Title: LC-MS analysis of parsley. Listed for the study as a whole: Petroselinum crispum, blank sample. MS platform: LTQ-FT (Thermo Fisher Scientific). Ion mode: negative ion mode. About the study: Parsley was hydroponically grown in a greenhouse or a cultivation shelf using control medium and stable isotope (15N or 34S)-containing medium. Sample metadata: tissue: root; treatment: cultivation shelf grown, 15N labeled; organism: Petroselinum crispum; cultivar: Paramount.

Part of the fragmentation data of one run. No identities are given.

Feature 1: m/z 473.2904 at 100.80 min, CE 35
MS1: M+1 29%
mzs = np.array([455.4306, 442.4046, 441.3460, 429.4613, 373.4270, 192.9807, 175.0537, 160.0077])
intensities = np.array([0.02, 0.02, 1.00, 0.17, 0.18, 0.02, 0.27, 0.06])

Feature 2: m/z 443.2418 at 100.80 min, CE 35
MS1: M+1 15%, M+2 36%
mzs = np.array([425.3922, 424.3629, 415.4728, 407.4658, 398.9371, 387.4315, 371.3264, 369.4192, 353.3941, 329.2138])
intensities = np.array([0.54, 0.66, 0.35, 1.00, 0.28, 0.81, 0.17, 0.75, 0.59, 0.15])

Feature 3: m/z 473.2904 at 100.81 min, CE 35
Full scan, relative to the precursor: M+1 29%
mzs = np.array([442.3700, 441.3828, 430.4434, 429.4540, 373.3935, 297.3551, 193.0442, 176.0116, 175.0007, 160.0109])
intensities = np.array([0.31, 1.00, 0.05, 0.18, 0.18, 0.02, 0.02, 0.04, 0.30, 0.09])

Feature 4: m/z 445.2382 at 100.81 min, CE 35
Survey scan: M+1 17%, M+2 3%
mzs = np.array([427.4786, 426.8470, 409.4078, 407.3730, 401.4165, 400.7356, 388.3163, 381.1545, 353.4079, 218.8530])
intensities = np.array([0.22, 0.32, 0.34, 0.20, 0.26, 0.24, 0.20, 1.00, 0.18, 0.13])

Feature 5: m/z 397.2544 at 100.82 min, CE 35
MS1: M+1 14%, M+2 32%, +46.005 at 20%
mzs = np.array([380.2131, 379.2535, 369.0934, 361.2533, 355.2132, 353.3372, 325.8137, 325.0168, 271.2699, 172.8870])
intensities = np.array([0.21, 1.00, 0.15, 0.14, 0.16, 0.70, 0.14, 0.30, 0.17, 0.18])

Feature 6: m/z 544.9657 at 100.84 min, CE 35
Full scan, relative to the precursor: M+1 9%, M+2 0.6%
mzs = np.array([481.0399])
intensities = np.array([1.00])

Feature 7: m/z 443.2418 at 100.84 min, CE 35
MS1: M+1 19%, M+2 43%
mzs = np.array([425.2926, 424.3326, 407.3361, 399.4703, 389.3086, 387.3278, 375.0951, 369.3700, 353.2943, 307.1946])
intensities = np.array([0.45, 0.23, 0.71, 0.19, 0.20, 0.59, 0.17, 1.00, 0.29, 0.24])

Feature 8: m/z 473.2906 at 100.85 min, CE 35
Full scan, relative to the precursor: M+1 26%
mzs = np.array([442.3897, 441.3824, 430.4253, 429.4554, 374.4069, 373.3685, 297.2886, 176.0079, 174.9703, 160.0178])
intensities = np.array([0.33, 1.00, 0.13, 0.28, 0.05, 0.17, 0.02, 0.03, 0.32, 0.07])

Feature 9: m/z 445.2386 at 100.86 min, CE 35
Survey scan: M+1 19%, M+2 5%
mzs = np.array([427.3170, 409.4599, 408.4623, 407.2968, 401.2017, 400.3672, 390.8896, 381.0680, 369.3233, 355.2083])
intensities = np.array([0.16, 0.14, 0.08, 0.24, 0.30, 0.16, 0.08, 1.00, 0.08, 0.15])

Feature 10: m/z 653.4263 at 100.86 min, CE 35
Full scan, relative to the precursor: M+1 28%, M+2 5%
mzs = np.array([639.2137, 638.3924, 635.7155, 631.6415, 618.4068, 610.3627, 609.5084, 608.3749, 600.4800, 598.5634])
intensities = np.array([0.11, 0.13, 0.18, 0.11, 0.18, 0.28, 0.11, 1.00, 0.30, 0.17])

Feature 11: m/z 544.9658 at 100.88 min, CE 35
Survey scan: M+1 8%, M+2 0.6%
mzs = np.array([481.0625])
intensities = np.array([1.00])

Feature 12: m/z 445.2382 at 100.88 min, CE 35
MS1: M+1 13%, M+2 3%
mzs = np.array([427.4549, 409.4166, 408.3205, 407.3438, 401.3738, 400.4287, 389.4076, 381.0658, 370.4113, 353.3444])
intensities = np.array([0.15, 0.07, 0.09, 0.08, 0.15, 0.07, 0.10, 1.00, 0.24, 0.07])

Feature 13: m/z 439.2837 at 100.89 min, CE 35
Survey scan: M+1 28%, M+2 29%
mzs = np.array([422.3729, 421.4431, 403.2723, 395.3718, 381.2016, 377.1825, 318.0581, 281.0901, 273.2933, 209.2284])
intensities = np.array([0.77, 1.00, 0.41, 0.43, 0.20, 0.28, 0.17, 0.18, 0.17, 0.20])

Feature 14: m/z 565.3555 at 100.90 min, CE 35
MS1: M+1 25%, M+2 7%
mzs = np.array([549.9283, 548.0886, 547.4863, 521.5963, 519.4658, 497.1028, 477.3778, 460.4962, 411.1340, 271.0470])
intensities = np.array([0.17, 0.19, 1.00, 0.15, 0.61, 0.20, 0.31, 0.15, 0.20, 0.23])

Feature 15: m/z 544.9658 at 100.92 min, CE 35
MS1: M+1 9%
mzs = np.array([481.0602])
intensities = np.array([1.00])

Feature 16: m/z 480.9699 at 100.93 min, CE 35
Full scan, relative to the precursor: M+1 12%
mzs = np.array([463.3670, 462.4625, 449.4337, 437.3927, 434.3797, 331.1369, 281.0970, 231.0529, 219.0003, 169.0544])
intensities = np.array([0.14, 0.05, 0.12, 0.04, 0.10, 0.75, 1.00, 0.07, 0.26, 0.44])

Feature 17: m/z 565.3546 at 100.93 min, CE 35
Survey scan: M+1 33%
mzs = np.array([547.3606, 527.4914, 521.5475, 519.5679, 477.8570, 470.2931, 371.2481, 271.1259, 269.0857, 207.0451])
intensities = np.array([1.00, 0.29, 0.69, 0.70, 0.27, 0.26, 0.33, 0.47, 0.44, 0.31])

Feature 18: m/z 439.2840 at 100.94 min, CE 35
mzs = np.array([421.9745, 421.2689, 409.7641, 403.1111, 395.2102, 394.1535, 393.3724, 344.0318, 323.2396, 287.1251])
intensities = np.array([0.20, 1.00, 0.20, 0.36, 0.49, 0.24, 0.70, 0.18, 0.23, 0.22])

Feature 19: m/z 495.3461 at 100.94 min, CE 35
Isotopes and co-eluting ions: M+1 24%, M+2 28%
mzs = np.array([481.3743, 480.4539, 479.4138, 477.2833, 467.3476, 457.2455, 451.3101, 449.1658, 431.0317, 423.2744])
intensities = np.array([0.04, 0.31, 0.23, 0.40, 0.07, 0.05, 0.14, 0.04, 1.00, 0.03])

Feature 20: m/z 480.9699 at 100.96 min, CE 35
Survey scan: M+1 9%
mzs = np.array([463.4082, 449.3504, 435.3000, 434.2832, 331.1348, 282.0257, 281.0024, 230.9742, 219.0896, 169.0444])
intensities = np.array([0.24, 0.11, 0.13, 0.37, 0.53, 0.09, 1.00, 0.09, 0.33, 0.44])

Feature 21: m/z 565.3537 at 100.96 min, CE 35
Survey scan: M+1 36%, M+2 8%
mzs = np.array([547.4943, 521.5013, 519.4780, 518.5140, 475.6544, 453.2231, 437.1177, 393.3257, 271.1544, 269.1728])
intensities = np.array([0.65, 0.57, 1.00, 0.21, 0.18, 0.21, 0.20, 0.18, 0.22, 0.22])

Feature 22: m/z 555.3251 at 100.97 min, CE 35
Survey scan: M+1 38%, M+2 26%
mzs = np.array([538.3911, 537.5839, 519.4818, 511.3193, 510.1612, 509.5024, 501.0862, 498.2925, 488.6708, 303.2031])
intensities = np.array([0.26, 1.00, 0.41, 0.69, 0.51, 0.24, 0.33, 0.30, 0.28, 0.29])

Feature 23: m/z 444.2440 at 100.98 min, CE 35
mzs = np.array([425.7344, 408.4330, 407.4124, 400.2850, 399.4534, 398.1572, 389.2863, 387.3628, 369.3623, 351.3993])
intensities = np.array([0.10, 0.04, 0.04, 0.05, 0.09, 0.04, 0.04, 0.13, 1.00, 0.24])

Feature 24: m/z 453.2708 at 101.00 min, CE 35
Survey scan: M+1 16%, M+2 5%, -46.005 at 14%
mzs = np.array([435.1125, 407.3565])
intensities = np.array([0.04, 1.00])

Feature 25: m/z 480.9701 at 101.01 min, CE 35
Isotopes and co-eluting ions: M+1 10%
mzs = np.array([463.4112, 462.4828, 449.1719, 435.2951, 434.4135, 331.0317, 281.0094, 230.8980, 219.0402, 168.9845])
intensities = np.array([0.17, 0.03, 0.06, 0.09, 0.32, 0.68, 1.00, 0.06, 0.12, 0.30])

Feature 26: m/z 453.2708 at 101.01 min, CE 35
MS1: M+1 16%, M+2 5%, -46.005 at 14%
mzs = np.array([436.3245, 408.3536, 407.3520])
intensities = np.array([0.04, 1.00, 0.33])

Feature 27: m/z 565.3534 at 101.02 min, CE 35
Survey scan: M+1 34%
mzs = np.array([551.4677, 550.2737, 548.5636, 538.2255, 535.9285, 522.3215, 520.5738, 475.4675, 409.4187, 324.1848])
intensities = np.array([0.37, 0.31, 0.91, 0.30, 0.46, 1.00, 0.67, 0.23, 0.25, 0.29])

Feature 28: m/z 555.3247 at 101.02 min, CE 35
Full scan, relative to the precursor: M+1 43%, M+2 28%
mzs = np.array([537.5256, 536.5096, 519.5897, 511.4763, 510.1189, 494.7658, 481.3123, 470.0089, 463.7288, 347.0613])
intensities = np.array([0.40, 0.55, 0.19, 1.00, 0.74, 0.28, 0.26, 0.39, 0.27, 0.23])

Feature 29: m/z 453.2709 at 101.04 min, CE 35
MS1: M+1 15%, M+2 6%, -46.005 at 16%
mzs = np.array([435.2454, 407.3448])
intensities = np.array([0.03, 1.00])

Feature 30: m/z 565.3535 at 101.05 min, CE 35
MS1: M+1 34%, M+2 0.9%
mzs = np.array([551.1863, 548.4919, 547.6177, 544.4732, 522.3222, 521.2339, 520.1202, 518.7536, 437.2619, 272.2242])
intensities = np.array([0.62, 0.36, 0.55, 0.43, 0.62, 1.00, 0.70, 0.32, 0.41, 0.86])

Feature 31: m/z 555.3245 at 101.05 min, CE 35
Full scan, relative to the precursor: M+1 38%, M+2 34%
mzs = np.array([537.5975, 519.2794, 511.3902, 510.1411, 501.4105, 500.2932, 496.7734, 467.5459, 429.5253, 319.1330])
intensities = np.array([1.00, 0.26, 0.56, 0.31, 0.73, 0.33, 0.24, 0.27, 0.25, 0.30])

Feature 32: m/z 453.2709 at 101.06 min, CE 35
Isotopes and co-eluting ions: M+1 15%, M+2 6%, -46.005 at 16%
mzs = np.array([436.1340, 435.1670, 408.3534, 407.3405])
intensities = np.array([0.05, 0.05, 1.00, 0.31])

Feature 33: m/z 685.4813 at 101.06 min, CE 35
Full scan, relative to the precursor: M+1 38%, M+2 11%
mzs = np.array([668.5665, 667.5177, 423.3544, 279.3168])
intensities = np.array([0.04, 0.06, 0.15, 1.00])

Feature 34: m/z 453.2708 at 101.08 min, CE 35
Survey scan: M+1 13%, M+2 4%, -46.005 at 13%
mzs = np.array([435.0475, 407.3852])
intensities = np.array([0.04, 1.00])

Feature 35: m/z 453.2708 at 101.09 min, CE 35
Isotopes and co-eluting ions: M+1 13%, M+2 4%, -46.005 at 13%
mzs = np.array([436.2110, 408.3888])
intensities = np.array([0.04, 1.00])

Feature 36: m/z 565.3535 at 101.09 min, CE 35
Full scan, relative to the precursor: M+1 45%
mzs = np.array([550.3421, 549.1229, 548.0648, 522.3035, 520.4619, 508.5074, 498.3297, 414.0867, 287.9914, 261.1075])
intensities = np.array([0.37, 0.29, 1.00, 0.28, 0.35, 0.17, 0.18, 0.17, 0.15, 0.17])

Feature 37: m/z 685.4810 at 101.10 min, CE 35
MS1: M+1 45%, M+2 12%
mzs = np.array([668.8475, 667.8156, 649.3144, 565.6284, 423.3757, 279.3462])
intensities = np.array([0.02, 0.05, 0.03, 0.02, 0.15, 1.00])

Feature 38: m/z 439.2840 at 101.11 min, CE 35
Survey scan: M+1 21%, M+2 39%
mzs = np.array([432.8934, 421.3750, 420.2617, 411.4537, 407.4613, 403.1919, 395.2607, 355.4154, 312.3293, 186.1286])
intensities = np.array([0.12, 1.00, 0.08, 0.19, 0.11, 0.10, 0.18, 0.14, 0.11, 0.09])

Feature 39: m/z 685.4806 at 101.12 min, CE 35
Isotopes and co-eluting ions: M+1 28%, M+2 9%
mzs = np.array([668.5263, 667.6111, 641.4410, 423.3404, 405.1423, 279.2739])
intensities = np.array([0.04, 0.03, 0.02, 0.16, 0.03, 1.00])

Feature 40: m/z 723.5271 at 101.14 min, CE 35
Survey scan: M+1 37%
mzs = np.array([679.2655, 677.6654, 669.8615, 639.3577, 536.3629, 391.2673, 387.3837, 297.2692, 255.1373, 253.0330])
intensities = np.array([0.43, 0.46, 0.47, 0.64, 0.42, 0.46, 0.78, 1.00, 0.59, 0.35])

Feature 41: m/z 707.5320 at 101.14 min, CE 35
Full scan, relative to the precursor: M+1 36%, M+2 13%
mzs = np.array([692.2275, 689.8558, 689.1183, 663.4503, 653.5546, 644.6674, 628.9316, 465.4199, 299.3245, 297.2574])
intensities = np.array([0.09, 0.13, 0.33, 0.30, 0.37, 0.07, 0.07, 0.06, 1.00, 0.06])

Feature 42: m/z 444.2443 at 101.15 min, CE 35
mzs = np.array([437.3632, 426.3242, 425.3381, 408.1695, 407.1716, 400.4008, 399.2775, 388.2747, 387.3482, 370.3528])
intensities = np.array([0.17, 0.24, 0.98, 0.80, 0.49, 0.45, 0.20, 0.37, 1.00, 0.39])

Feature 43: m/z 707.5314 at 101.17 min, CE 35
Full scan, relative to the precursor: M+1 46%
mzs = np.array([689.8701, 689.1593, 671.4529, 670.7834, 663.6994, 662.9868, 661.2638, 653.4598, 629.2902, 299.3286])
intensities = np.array([0.19, 0.18, 0.17, 0.13, 0.14, 0.20, 0.31, 0.46, 0.17, 1.00])

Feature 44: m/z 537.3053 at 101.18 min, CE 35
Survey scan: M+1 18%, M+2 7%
mzs = np.array([522.5889, 521.4205, 519.5002, 518.3900, 494.0979, 493.2382, 491.4988, 463.4445, 285.2606, 283.8633])
intensities = np.array([0.39, 1.00, 0.89, 0.21, 0.43, 0.25, 0.11, 0.13, 0.10, 0.12])

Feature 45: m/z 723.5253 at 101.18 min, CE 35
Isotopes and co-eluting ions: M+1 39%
mzs = np.array([704.6709, 687.4561, 679.8135, 649.3422, 387.4580, 314.7595, 297.2742, 256.2536, 255.3114, 253.1039])
intensities = np.array([0.62, 0.26, 0.26, 0.31, 1.00, 0.26, 0.31, 0.54, 0.35, 0.35])

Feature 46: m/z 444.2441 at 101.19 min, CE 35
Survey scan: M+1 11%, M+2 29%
mzs = np.array([438.4814, 430.3387, 425.3579, 408.4312, 398.2737, 389.4773, 388.3493, 387.4047, 369.2913, 354.3518])
intensities = np.array([0.17, 0.19, 0.26, 0.19, 0.29, 0.19, 0.36, 1.00, 0.27, 0.18])

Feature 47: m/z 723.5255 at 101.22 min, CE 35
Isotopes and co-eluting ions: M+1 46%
mzs = np.array([705.5788, 704.3594, 687.4081, 679.4069, 677.4454, 667.1943, 558.7999, 387.3982, 315.1339, 297.2891])
intensities = np.array([0.88, 0.31, 0.56, 0.73, 0.43, 0.43, 0.46, 0.59, 0.38, 1.00])

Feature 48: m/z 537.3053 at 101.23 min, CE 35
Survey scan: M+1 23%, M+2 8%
mzs = np.array([535.4128, 522.5919, 521.3812, 520.4118, 519.3521, 505.0455, 493.2032, 475.6900, 469.4534, 357.7145])
intensities = np.array([0.09, 0.11, 1.00, 0.20, 0.70, 0.09, 0.24, 0.29, 0.16, 0.09])

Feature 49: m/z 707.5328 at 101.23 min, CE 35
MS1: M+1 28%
mzs = np.array([689.4975, 671.3688, 663.4310, 661.4097, 653.5562, 649.7048, 644.7132, 627.0535, 603.6796, 563.4901])
intensities = np.array([0.83, 0.43, 0.97, 0.55, 1.00, 0.46, 0.76, 0.28, 0.28, 0.24])

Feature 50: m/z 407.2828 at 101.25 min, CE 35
mzs = np.array([389.3351])
intensities = np.array([1.00])

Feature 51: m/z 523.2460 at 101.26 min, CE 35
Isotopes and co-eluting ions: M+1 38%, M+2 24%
mzs = np.array([508.3859, 507.4136, 506.4864, 505.4571, 504.2989, 478.6508, 469.4978, 467.4308, 297.0201, 269.1109])
intensities = np.array([0.63, 1.00, 0.32, 0.72, 0.33, 0.36, 0.15, 0.36, 0.14, 0.21])

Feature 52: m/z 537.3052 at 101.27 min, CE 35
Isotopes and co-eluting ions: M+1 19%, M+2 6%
mzs = np.array([522.2385, 521.3770, 520.7068, 519.3855, 501.5118, 493.9001, 491.6969, 475.8607, 286.1516, 283.0986])
intensities = np.array([0.31, 1.00, 0.25, 0.87, 0.23, 0.18, 0.25, 0.49, 0.17, 0.41])

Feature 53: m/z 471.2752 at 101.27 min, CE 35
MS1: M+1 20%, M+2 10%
mzs = np.array([456.3177, 455.3365, 453.5484, 452.4511, 427.2966, 426.4424, 425.1270, 399.3654, 397.3604, 343.3495])
intensities = np.array([0.07, 0.11, 0.26, 0.19, 1.00, 0.17, 0.15, 0.06, 0.12, 0.07])

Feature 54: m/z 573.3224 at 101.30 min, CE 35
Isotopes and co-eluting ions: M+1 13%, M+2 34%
mzs = np.array([555.5739, 554.4734, 529.4406, 528.2864, 527.4744, 519.5040])
intensities = np.array([0.09, 0.04, 0.05, 0.03, 0.03, 1.00])

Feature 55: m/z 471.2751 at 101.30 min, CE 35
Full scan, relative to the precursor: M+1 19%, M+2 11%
mzs = np.array([453.5060, 452.7773, 427.3506, 426.2585, 425.0779, 417.0453, 343.2607, 341.1750, 319.1398, 301.9437])
intensities = np.array([0.14, 0.21, 1.00, 0.17, 0.11, 0.06, 0.05, 0.05, 0.05, 0.06])

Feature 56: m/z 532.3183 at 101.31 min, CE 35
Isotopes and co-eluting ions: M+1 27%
mzs = np.array([517.4669, 514.5556, 499.5175, 497.2658, 496.4013, 395.2821, 381.4335, 380.3300, 351.4055, 341.2266])
intensities = np.array([0.18, 0.04, 0.06, 0.04, 0.13, 0.06, 0.03, 0.06, 1.00, 0.29])

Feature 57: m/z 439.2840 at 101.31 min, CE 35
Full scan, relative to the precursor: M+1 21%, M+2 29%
mzs = np.array([424.7192, 423.3411, 422.7098, 409.3520, 405.4185, 397.3343, 395.4865, 379.4330, 378.3437, 351.3540])
intensities = np.array([0.22, 1.00, 0.21, 0.25, 0.48, 0.80, 0.62, 0.23, 0.17, 0.22])

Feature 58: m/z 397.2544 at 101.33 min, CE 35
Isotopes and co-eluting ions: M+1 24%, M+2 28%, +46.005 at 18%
mzs = np.array([379.3593, 377.1904, 369.3400, 361.1456, 359.3588, 353.2473, 343.3425, 325.3083, 310.2219, 251.2691])
intensities = np.array([0.51, 0.13, 0.15, 0.22, 0.09, 0.33, 0.63, 1.00, 0.11, 0.09])

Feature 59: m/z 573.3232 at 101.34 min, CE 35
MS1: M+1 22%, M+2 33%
mzs = np.array([558.2619, 555.5013, 554.4316, 529.1375, 519.5208])
intensities = np.array([0.02, 0.05, 0.04, 0.02, 1.00])

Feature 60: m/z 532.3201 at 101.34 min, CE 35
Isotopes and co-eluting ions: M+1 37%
mzs = np.array([517.4042, 514.4444, 499.4055, 496.2371, 395.3047, 380.2386, 351.2755, 341.2972, 339.2562, 337.2543])
intensities = np.array([0.20, 0.06, 0.05, 0.08, 0.10, 0.06, 1.00, 0.31, 0.08, 0.06])

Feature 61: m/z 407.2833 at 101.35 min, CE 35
mzs = np.array([389.3465])
intensities = np.array([1.00])

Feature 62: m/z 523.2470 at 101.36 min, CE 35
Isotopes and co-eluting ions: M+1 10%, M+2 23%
mzs = np.array([508.4011, 507.2230, 505.3837, 504.4107, 479.1966, 477.2852, 469.3869, 467.4906, 409.1082, 268.8975])
intensities = np.array([0.36, 1.00, 0.53, 0.26, 0.43, 0.09, 0.20, 0.67, 0.05, 0.27])

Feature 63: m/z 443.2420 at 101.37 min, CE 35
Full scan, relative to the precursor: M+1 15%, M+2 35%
mzs = np.array([438.0703, 425.4072, 415.2665, 407.4618, 399.4166, 387.3638, 371.3646, 370.4563, 353.2710, 337.3071])
intensities = np.array([0.10, 0.23, 0.11, 1.00, 0.40, 0.73, 0.15, 0.10, 0.16, 0.23])

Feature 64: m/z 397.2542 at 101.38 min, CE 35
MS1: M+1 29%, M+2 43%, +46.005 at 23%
mzs = np.array([379.2732, 377.3495, 361.1602, 355.0391, 353.2892, 351.3948, 343.4227, 335.3389, 325.3035, 313.2170])
intensities = np.array([0.48, 0.16, 0.12, 0.14, 0.34, 0.17, 0.88, 0.25, 1.00, 0.13])

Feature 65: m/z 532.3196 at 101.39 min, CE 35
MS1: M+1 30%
mzs = np.array([517.3660, 502.3317, 496.2490, 463.4561, 395.3676, 351.3730, 341.2483, 339.2228, 326.2699, 324.2939])
intensities = np.array([0.50, 0.06, 0.13, 0.05, 0.10, 1.00, 0.22, 0.12, 0.10, 0.06])

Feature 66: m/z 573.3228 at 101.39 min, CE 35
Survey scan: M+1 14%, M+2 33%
mzs = np.array([557.4288, 556.5305, 555.4454, 554.5095, 537.3982, 528.6865, 527.1415, 519.4664])
intensities = np.array([0.03, 0.02, 0.10, 0.03, 0.03, 0.03, 0.02, 1.00])

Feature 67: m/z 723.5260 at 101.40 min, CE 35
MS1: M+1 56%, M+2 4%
mzs = np.array([707.4378, 706.3118, 705.3719, 683.7475, 678.6757, 499.4395, 388.4496, 387.4260, 316.3165, 298.3610])
intensities = np.array([0.29, 0.34, 0.73, 0.29, 0.45, 0.36, 1.00, 0.59, 0.30, 0.34])

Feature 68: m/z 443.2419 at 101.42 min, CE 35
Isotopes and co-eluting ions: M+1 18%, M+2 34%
mzs = np.array([425.2892, 415.4151, 407.3625, 401.3390, 399.3678, 396.3155, 385.0467, 355.1070, 353.4055, 313.2306])
intensities = np.array([0.39, 0.11, 1.00, 0.10, 0.51, 0.14, 0.15, 0.18, 0.34, 0.11])

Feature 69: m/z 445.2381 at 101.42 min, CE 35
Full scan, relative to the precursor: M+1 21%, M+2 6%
mzs = np.array([427.4237, 426.6620, 408.6867, 407.3658, 388.4001, 381.1053, 354.8405, 339.3017, 313.2278, 271.2537])
intensities = np.array([0.06, 0.07, 0.10, 0.31, 0.05, 1.00, 0.03, 0.06, 0.05, 0.05])

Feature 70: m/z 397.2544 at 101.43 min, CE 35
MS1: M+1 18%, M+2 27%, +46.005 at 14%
mzs = np.array([382.3856, 379.2654, 377.2721, 359.0757, 353.1869, 343.3900, 335.3903, 312.7079, 251.3004, 129.0845])
intensities = np.array([0.10, 1.00, 0.06, 0.13, 0.35, 0.88, 0.19, 0.08, 0.07, 0.06])

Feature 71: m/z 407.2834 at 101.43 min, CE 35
mzs = np.array([389.3708])
intensities = np.array([1.00])

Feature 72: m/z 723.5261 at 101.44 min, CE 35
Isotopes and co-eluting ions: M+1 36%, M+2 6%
mzs = np.array([707.3749, 705.6523, 680.6312, 542.4880, 525.1264, 388.3862, 387.4295, 315.0789, 298.3446, 279.7211])
intensities = np.array([0.53, 1.00, 0.44, 0.24, 0.26, 0.27, 0.36, 0.28, 0.52, 0.26])

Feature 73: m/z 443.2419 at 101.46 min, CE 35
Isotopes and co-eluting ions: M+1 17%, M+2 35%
mzs = np.array([425.3714, 412.7734, 407.3414, 399.2868, 397.3095, 387.3733, 359.2455, 355.1873, 339.2830, 257.0536])
intensities = np.array([0.34, 0.11, 1.00, 0.60, 0.14, 0.40, 0.13, 0.11, 0.21, 0.12])

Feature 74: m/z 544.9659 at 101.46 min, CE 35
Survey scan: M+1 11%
mzs = np.array([527.5751, 526.4902, 507.8871, 501.2319, 500.3410, 499.4253, 498.2900, 481.0974, 402.3196, 268.1867])
intensities = np.array([0.05, 0.03, 0.03, 0.09, 0.15, 0.13, 0.07, 1.00, 0.03, 0.03])

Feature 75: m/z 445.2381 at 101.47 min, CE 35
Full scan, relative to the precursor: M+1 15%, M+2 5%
mzs = np.array([429.4591, 427.1234, 409.4586, 408.6712, 401.3115, 391.1963, 389.4725, 388.3542, 387.3739, 381.0538])
intensities = np.array([0.08, 0.31, 0.20, 0.13, 0.07, 0.09, 0.21, 0.17, 0.10, 1.00])

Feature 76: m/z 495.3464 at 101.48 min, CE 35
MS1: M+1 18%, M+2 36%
mzs = np.array([480.3456, 479.4289, 478.5296, 477.3520, 476.5213, 461.2152, 451.5261, 433.4294, 431.1218, 340.0811])
intensities = np.array([0.06, 0.10, 0.15, 0.38, 0.06, 0.06, 0.11, 0.07, 1.00, 0.04])

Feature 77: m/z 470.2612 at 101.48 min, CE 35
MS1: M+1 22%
mzs = np.array([453.5420, 452.4342, 451.3964, 426.2567, 416.3976, 302.2688])
intensities = np.array([0.02, 0.15, 0.32, 1.00, 0.03, 0.03])

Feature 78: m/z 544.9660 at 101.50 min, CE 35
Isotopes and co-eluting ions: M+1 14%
mzs = np.array([529.8616, 527.4797, 526.4463, 501.6132, 500.3998, 499.3268, 481.1133, 470.1340, 468.3940])
intensities = np.array([0.05, 0.06, 0.03, 0.07, 0.17, 0.13, 1.00, 0.02, 0.03])

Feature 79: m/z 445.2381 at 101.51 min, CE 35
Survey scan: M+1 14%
mzs = np.array([439.2696, 427.4360, 417.4191, 413.4075, 409.3790, 408.2959, 407.4633, 400.3590, 388.3824, 381.1248])
intensities = np.array([0.08, 0.15, 0.04, 0.06, 0.14, 0.04, 0.09, 0.15, 0.10, 1.00])

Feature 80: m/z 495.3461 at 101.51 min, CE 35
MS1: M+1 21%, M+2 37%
mzs = np.array([493.1612, 480.1783, 479.1296, 477.4363, 467.3750, 459.2640, 451.4141, 433.4307, 431.0800, 315.1300])
intensities = np.array([0.05, 0.09, 0.14, 0.43, 0.04, 0.04, 0.08, 0.06, 1.00, 0.04])

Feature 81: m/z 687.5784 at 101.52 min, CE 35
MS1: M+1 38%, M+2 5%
mzs = np.array([669.5424, 649.4321, 643.5866, 641.7833, 613.9496, 601.6303, 569.1870, 415.4561, 280.2968, 279.3184])
intensities = np.array([0.10, 0.05, 0.02, 1.00, 0.02, 0.02, 0.02, 0.04, 0.06, 0.07])

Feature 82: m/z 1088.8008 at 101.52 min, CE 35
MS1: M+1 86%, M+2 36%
mzs = np.array([1071.7056, 1053.7871, 1043.5306, 1042.5632, 836.4331, 823.0769, 759.5330, 758.6262, 741.3174, 713.2449])
intensities = np.array([0.23, 0.08, 1.00, 0.16, 0.09, 0.09, 0.21, 0.22, 0.08, 0.09])

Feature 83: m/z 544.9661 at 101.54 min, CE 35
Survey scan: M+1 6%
mzs = np.array([527.8655, 526.8309, 500.4604, 499.3586, 481.0833, 458.8181, 269.1252])
intensities = np.array([0.03, 0.05, 0.20, 0.23, 1.00, 0.02, 0.03])

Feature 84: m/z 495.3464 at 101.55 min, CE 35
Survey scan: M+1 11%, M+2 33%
mzs = np.array([480.4479, 479.2180, 477.4782, 451.4325, 450.7558, 449.5473, 433.2280, 430.9688, 389.2817, 339.3210])
intensities = np.array([0.08, 0.15, 0.40, 0.08, 0.06, 0.04, 0.12, 1.00, 0.05, 0.06])

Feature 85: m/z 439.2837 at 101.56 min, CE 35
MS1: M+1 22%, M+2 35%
mzs = np.array([423.4641, 422.7596, 397.4602, 396.3983, 395.1773, 347.2217, 333.3043, 287.3208, 277.8166, 259.0102])
intensities = np.array([0.65, 0.41, 1.00, 0.17, 0.57, 0.14, 0.15, 0.20, 0.17, 0.14])

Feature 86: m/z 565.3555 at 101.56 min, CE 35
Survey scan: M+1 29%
mzs = np.array([547.5323, 521.5491, 519.5073, 467.2978, 433.5016, 365.1259, 339.1900, 271.0746, 270.1911, 268.9703])
intensities = np.array([1.00, 0.27, 0.32, 0.22, 0.23, 0.21, 0.30, 0.54, 0.38, 0.48])

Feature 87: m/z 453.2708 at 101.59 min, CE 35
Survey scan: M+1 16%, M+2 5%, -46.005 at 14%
mzs = np.array([435.0272, 407.3965, 406.7885])
intensities = np.array([0.04, 1.00, 0.07])

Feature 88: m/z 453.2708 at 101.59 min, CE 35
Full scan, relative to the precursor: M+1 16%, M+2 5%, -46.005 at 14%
mzs = np.array([436.1625, 435.2377, 408.3576, 407.4018])
intensities = np.array([0.04, 0.03, 1.00, 0.39])

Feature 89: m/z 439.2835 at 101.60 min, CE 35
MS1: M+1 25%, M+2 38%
mzs = np.array([433.4556, 421.4516, 404.3129, 401.1371, 395.4839, 377.4038, 367.2076, 355.7618, 321.2897, 156.9995])
intensities = np.array([0.07, 1.00, 0.07, 0.08, 0.50, 0.17, 0.14, 0.12, 0.07, 0.12])

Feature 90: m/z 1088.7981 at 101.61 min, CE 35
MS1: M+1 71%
mzs = np.array([1074.6951, 1072.8624, 1043.7122, 1042.7393, 935.8347, 820.8419, 806.1053, 759.5535, 758.5509, 712.4816])
intensities = np.array([0.07, 0.05, 0.76, 1.00, 0.12, 0.08, 0.04, 0.15, 0.18, 0.22])

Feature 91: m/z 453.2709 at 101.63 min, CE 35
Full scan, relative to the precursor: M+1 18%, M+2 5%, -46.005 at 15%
mzs = np.array([435.2361, 407.3348])
intensities = np.array([0.03, 1.00])

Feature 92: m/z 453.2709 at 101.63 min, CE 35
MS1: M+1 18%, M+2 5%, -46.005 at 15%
mzs = np.array([436.1024, 435.0941, 408.3773, 407.3844])
intensities = np.array([0.04, 0.03, 1.00, 0.31])

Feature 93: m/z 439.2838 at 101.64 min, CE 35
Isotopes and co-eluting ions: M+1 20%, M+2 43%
mzs = np.array([421.4701, 411.3075, 403.2456, 395.4055, 393.3241, 385.1487, 367.2564, 349.2465, 340.2818, 250.1382])
intensities = np.array([1.00, 0.18, 0.10, 0.42, 0.13, 0.08, 0.29, 0.10, 0.09, 0.10])

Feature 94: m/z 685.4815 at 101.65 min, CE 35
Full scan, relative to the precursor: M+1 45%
mzs = np.array([668.4019, 667.6012, 641.5477, 639.4533, 423.3278, 279.3414])
intensities = np.array([0.03, 0.06, 0.05, 0.03, 0.08, 1.00])

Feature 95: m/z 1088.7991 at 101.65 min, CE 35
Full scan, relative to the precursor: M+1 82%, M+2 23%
mzs = np.array([1053.8882, 1043.6705, 1042.8662, 1027.6487, 1026.7163, 835.7958, 791.8978, 759.4652, 758.4529, 687.5004])
intensities = np.array([0.12, 1.00, 0.40, 0.08, 0.08, 0.08, 0.06, 0.08, 0.28, 0.07])

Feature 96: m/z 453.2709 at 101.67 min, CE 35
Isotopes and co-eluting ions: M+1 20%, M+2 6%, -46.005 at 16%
mzs = np.array([435.1121, 407.3426])
intensities = np.array([0.04, 1.00])

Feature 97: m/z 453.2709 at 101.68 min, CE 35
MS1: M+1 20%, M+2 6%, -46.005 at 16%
mzs = np.array([436.1428, 435.3627, 408.3674, 407.4715])
intensities = np.array([0.04, 0.05, 1.00, 0.51])

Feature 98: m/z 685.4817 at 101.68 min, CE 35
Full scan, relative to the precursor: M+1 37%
mzs = np.array([668.3437, 667.4109, 653.6446, 641.4638, 423.4988, 279.3373])
intensities = np.array([0.04, 0.03, 0.02, 0.02, 0.12, 1.00])

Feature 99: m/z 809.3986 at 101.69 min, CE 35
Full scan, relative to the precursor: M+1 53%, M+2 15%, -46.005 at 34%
mzs = np.array([791.6052, 775.5113, 765.4698, 764.7982, 762.4190, 757.3708, 747.4115, 731.4518, 713.5366, 643.2697])
intensities = np.array([0.29, 0.48, 1.00, 0.16, 0.15, 0.27, 0.14, 0.57, 0.21, 0.13])

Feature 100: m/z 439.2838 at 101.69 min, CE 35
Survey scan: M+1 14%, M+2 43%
mzs = np.array([421.3781, 409.3188, 395.3857, 385.0857, 379.2459, 377.3660, 349.4030, 340.2725, 285.1683, 209.2025])
intensities = np.array([1.00, 0.10, 0.78, 0.13, 0.10, 0.27, 0.16, 0.09, 0.09, 0.28])
